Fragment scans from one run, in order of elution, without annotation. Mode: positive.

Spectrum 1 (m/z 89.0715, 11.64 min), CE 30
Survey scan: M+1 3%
LARGE (40-100%) at m/z 72.0452.
SMALL (0-10%) at m/z 89.0716.

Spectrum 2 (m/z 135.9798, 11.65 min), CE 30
LARGE (40-100%) at m/z 109.0111, 135.9771.

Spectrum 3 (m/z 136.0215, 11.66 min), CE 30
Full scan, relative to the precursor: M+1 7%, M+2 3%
LARGE (40-100%) at m/z 136.0217.
SMALL (0-10%) at m/z 109.0113.

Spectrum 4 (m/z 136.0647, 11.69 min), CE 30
LARGE (40-100%) at m/z 109.0110.
MEDIUM (10-40%) at m/z 136.0663.

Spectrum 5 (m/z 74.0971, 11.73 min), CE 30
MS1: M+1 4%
LARGE (40-100%) at m/z 74.0972.
SMALL (0-10%) at m/z 56.0505, 58.0661.

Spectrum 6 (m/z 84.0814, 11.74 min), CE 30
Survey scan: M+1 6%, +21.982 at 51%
LARGE (40-100%) at m/z 51.6233, 56.5119, 67.8075.

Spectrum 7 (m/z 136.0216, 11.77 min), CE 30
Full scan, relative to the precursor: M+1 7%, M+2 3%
LARGE (40-100%) at m/z 136.0217.
SMALL (0-10%) at m/z 109.0113.

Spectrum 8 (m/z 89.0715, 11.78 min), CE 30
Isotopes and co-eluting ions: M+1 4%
LARGE (40-100%) at m/z 72.0452.
SMALL (0-10%) at m/z 89.0716.

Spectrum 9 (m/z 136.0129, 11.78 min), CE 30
LARGE (40-100%) at m/z 109.0112.

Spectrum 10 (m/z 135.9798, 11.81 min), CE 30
LARGE (40-100%) at m/z 109.0111.
MEDIUM (10-40%) at m/z 135.9811.

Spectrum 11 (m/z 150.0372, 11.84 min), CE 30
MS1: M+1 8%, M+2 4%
LARGE (40-100%) at m/z 150.0374.
MEDIUM (10-40%) at m/z 109.0111.

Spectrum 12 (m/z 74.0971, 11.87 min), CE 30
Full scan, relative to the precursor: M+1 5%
LARGE (40-100%) at m/z 74.0973.
SMALL (0-10%) at m/z 56.0504.

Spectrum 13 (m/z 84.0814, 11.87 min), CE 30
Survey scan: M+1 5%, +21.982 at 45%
LARGE (40-100%) at m/z 57.2979, 66.6899, 68.1608, 74.1993, 84.0815.
MEDIUM (10-40%) at m/z 53.3579.

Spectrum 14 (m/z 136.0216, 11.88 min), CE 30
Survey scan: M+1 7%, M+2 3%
LARGE (40-100%) at m/z 136.0217.
SMALL (0-10%) at m/z 109.0109.

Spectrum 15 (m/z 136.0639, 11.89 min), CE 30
LARGE (40-100%) at m/z 109.0112.
MEDIUM (10-40%) at m/z 136.0663.

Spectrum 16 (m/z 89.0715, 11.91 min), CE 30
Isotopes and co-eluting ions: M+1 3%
LARGE (40-100%) at m/z 72.0452.
SMALL (0-10%) at m/z 89.0717.

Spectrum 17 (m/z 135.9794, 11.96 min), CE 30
LARGE (40-100%) at m/z 92.6203, 109.0111.

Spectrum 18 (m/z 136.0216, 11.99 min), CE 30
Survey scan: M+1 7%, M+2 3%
LARGE (40-100%) at m/z 136.0217.
SMALL (0-10%) at m/z 109.0110.

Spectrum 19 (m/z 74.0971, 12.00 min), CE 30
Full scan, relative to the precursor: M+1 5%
LARGE (40-100%) at m/z 74.0972.
SMALL (0-10%) at m/z 56.0504.

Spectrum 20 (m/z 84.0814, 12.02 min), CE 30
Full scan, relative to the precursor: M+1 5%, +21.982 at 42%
LARGE (40-100%) at m/z 56.4472, 60.2316, 64.1991.

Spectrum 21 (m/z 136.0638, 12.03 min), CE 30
LARGE (40-100%) at m/z 92.6216, 109.0111.

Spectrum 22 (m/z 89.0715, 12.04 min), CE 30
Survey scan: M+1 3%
LARGE (40-100%) at m/z 72.0452.
SMALL (0-10%) at m/z 89.0716.

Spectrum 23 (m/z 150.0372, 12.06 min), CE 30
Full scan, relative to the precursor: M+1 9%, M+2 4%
LARGE (40-100%) at m/z 150.0374.
MEDIUM (10-40%) at m/z 109.0110.

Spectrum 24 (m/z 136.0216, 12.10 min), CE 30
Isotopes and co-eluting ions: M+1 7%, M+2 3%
LARGE (40-100%) at m/z 136.0218.
SMALL (0-10%) at m/z 109.0112.

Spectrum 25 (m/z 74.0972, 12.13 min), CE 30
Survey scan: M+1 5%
LARGE (40-100%) at m/z 74.0972.
MEDIUM (10-40%) at m/z 74.0609.

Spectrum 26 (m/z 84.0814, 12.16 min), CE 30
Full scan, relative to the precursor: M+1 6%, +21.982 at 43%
LARGE (40-100%) at m/z 52.4544, 53.2851, 82.3683.

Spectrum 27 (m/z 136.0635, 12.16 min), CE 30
LARGE (40-100%) at m/z 92.6190, 109.0112.

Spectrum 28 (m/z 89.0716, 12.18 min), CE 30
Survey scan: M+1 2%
LARGE (40-100%) at m/z 72.0452.
SMALL (0-10%) at m/z 89.0716.

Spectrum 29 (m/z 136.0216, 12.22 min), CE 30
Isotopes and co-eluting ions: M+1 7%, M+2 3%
LARGE (40-100%) at m/z 136.0217.
SMALL (0-10%) at m/z 109.0113.

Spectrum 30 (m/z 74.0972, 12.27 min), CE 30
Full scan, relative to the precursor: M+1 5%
LARGE (40-100%) at m/z 74.0972.
MEDIUM (10-40%) at m/z 74.0608.

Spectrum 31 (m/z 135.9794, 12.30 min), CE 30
LARGE (40-100%) at m/z 109.0113.

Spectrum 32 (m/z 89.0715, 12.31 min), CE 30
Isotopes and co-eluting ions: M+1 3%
LARGE (40-100%) at m/z 72.0452.
SMALL (0-10%) at m/z 89.0717.

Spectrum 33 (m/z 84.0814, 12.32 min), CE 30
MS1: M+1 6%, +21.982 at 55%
LARGE (40-100%) at m/z 53.2734, 62.3629, 65.0429, 69.9990.

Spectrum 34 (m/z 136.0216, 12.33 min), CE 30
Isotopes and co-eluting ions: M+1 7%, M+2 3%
LARGE (40-100%) at m/z 136.0218.
SMALL (0-10%) at m/z 109.0111.

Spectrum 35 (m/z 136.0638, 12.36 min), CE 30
LARGE (40-100%) at m/z 109.0111.

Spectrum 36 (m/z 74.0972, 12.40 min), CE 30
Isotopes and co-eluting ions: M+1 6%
LARGE (40-100%) at m/z 74.0972.
MEDIUM (10-40%) at m/z 74.0608.
SMALL (0-10%) at m/z 73.0190.

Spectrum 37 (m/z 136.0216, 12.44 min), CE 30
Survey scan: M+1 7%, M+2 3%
LARGE (40-100%) at m/z 136.0217.
SMALL (0-10%) at m/z 109.0112.

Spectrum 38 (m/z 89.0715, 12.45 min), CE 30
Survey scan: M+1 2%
LARGE (40-100%) at m/z 72.0452.
SMALL (0-10%) at m/z 89.0716.

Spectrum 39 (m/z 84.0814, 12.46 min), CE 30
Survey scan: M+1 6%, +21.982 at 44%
LARGE (40-100%) at m/z 52.5965, 75.2066, 84.0818.

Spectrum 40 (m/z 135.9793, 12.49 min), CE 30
LARGE (40-100%) at m/z 109.0113.
MEDIUM (10-40%) at m/z 135.9783.

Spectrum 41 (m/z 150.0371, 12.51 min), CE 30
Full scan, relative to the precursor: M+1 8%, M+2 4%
LARGE (40-100%) at m/z 150.0374.
SMALL (0-10%) at m/z 109.0112.

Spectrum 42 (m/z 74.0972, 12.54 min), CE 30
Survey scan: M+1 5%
LARGE (40-100%) at m/z 74.0972.
SMALL (0-10%) at m/z 64.0087.

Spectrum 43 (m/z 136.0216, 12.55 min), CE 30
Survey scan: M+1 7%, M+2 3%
LARGE (40-100%) at m/z 136.0218.
SMALL (0-10%) at m/z 109.0111.

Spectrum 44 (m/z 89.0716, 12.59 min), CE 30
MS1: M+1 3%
LARGE (40-100%) at m/z 72.0452.
SMALL (0-10%) at m/z 89.0717.

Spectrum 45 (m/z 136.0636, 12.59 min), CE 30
LARGE (40-100%) at m/z 109.0114.
MEDIUM (10-40%) at m/z 136.0640.

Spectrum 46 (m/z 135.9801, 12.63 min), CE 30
LARGE (40-100%) at m/z 109.0110.
MEDIUM (10-40%) at m/z 135.9796.

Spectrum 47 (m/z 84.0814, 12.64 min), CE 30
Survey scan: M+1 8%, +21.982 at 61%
LARGE (40-100%) at m/z 52.6337, 55.9668, 60.1955, 60.2849, 67.1047, 67.4589, 75.3974.

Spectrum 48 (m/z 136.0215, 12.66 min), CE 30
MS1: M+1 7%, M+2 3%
LARGE (40-100%) at m/z 136.0218.
SMALL (0-10%) at m/z 109.0111.

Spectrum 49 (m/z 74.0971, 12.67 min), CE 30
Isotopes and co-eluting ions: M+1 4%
LARGE (40-100%) at m/z 74.0972.
MEDIUM (10-40%) at m/z 74.0608.

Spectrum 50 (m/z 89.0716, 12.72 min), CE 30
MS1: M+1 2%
LARGE (40-100%) at m/z 72.0452.
SMALL (0-10%) at m/z 89.0716.

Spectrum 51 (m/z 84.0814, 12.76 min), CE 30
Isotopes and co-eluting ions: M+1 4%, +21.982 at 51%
LARGE (40-100%) at m/z 79.9043.

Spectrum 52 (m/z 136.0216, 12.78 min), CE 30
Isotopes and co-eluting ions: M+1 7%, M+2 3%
LARGE (40-100%) at m/z 136.0218.
SMALL (0-10%) at m/z 109.0112.

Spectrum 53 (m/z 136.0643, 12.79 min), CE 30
LARGE (40-100%) at m/z 109.0111.

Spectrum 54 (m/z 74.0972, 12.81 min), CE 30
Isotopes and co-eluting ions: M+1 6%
LARGE (40-100%) at m/z 74.0972.
SMALL (0-10%) at m/z 56.0503.

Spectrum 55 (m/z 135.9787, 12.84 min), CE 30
LARGE (40-100%) at m/z 109.0111.

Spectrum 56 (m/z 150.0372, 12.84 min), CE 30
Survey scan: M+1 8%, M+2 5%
LARGE (40-100%) at m/z 150.0374.
MEDIUM (10-40%) at m/z 109.0112.

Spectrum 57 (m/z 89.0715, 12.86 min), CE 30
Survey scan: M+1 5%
LARGE (40-100%) at m/z 72.0452.
SMALL (0-10%) at m/z 89.0715.

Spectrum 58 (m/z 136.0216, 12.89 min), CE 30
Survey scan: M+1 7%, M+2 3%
LARGE (40-100%) at m/z 136.0218.
SMALL (0-10%) at m/z 109.0113.

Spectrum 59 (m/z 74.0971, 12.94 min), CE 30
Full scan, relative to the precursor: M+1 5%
LARGE (40-100%) at m/z 74.0972.
MEDIUM (10-40%) at m/z 74.0609.

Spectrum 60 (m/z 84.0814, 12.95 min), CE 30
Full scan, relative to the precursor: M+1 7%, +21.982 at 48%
LARGE (40-100%) at m/z 64.0918, 80.8316, 84.0815.

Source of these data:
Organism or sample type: Homo sapiens
Mass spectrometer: Thermo Q Exactive Orbitrap
This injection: method: positive mode, reversed phase; material: cultured cells; strain: T24 bladder cancer cell line; time: 24 h; chromatography: Reversed phase; Acquity UPLC HSS T3 (150 x 2.1mm,1.8um); sample source: T24 cells
Study: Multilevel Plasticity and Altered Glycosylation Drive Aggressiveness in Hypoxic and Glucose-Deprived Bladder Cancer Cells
